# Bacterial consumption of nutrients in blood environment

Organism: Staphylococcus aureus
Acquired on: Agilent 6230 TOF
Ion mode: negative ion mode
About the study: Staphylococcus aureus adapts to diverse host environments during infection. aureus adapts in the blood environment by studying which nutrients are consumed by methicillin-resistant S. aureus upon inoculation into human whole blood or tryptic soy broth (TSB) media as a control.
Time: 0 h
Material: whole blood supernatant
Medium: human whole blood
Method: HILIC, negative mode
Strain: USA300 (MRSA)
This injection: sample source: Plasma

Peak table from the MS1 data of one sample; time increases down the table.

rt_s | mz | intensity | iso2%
828 | 514.869 | 6.1e3 | -
830 | 75.981 | 6.5e3 | -
832 | 255.957 | 8.9e3 | -
832 | 175.969 | 7.4e3 | -
832 | 150.947 | 6.3e3 | -
833 | 135.971 | 1.2e4 | -
833 | 326.908 | 8.3e3 | -
833 | 368.892 | 8.1e3 | -
833 | 292.932 | 6.2e3 | -
834 | 90.135 | 1.8e4 | -
834 | 284.937 | 7.6e3 | -
834 | 266.981 | 7.5e3 | -
835 | 1037.987 | 7.6e3 | -
836 | 111.862 | 1.3e4 | -
836 | 250.956 | 9.9e3 | -
837 | 194.960 | 1.9e4 | -
837 | 368.897 | 7.6e3 | -
837 | 388.887 | 7.0e3 | -
838 | 326.913 | 7.3e3 | -
838 | 94.011 | 6.6e3 | -
838 | 258.927 | 6.3e3 | -
839 | 234.914 | 6.2e3 | -
839 | 508.860 | 6.2e3 | -
840 | 192.971 | 1.8e4 | -
840 | 346.901 | 6.4e3 | -
841 | 456.861 | 6.5e3 | -
842 | 258.923 | 7.8e3 | -
842 | 175.968 | 7.7e3 | -
845 | 194.962 | 1.8e4 | -
845 | 137.004 | 1.1e4 | -
845 | 216.940 | 8.9e3 | -
845 | 1035.801 | 8.4e3 | -
846 | 159.979 | 1.3e4 | -
846 | 544.837 | 7.9e3 | -
846 | 308.928 | 6.3e3 | -
848 | 1038.005 | 9.5e3 | -
848 | 302.907 | 7.4e3 | -
848 | 76.958 | 6.2e3 | -
849 | 262.923 | 7.4e3 | -
849 | 258.928 | 6.6e3 | -
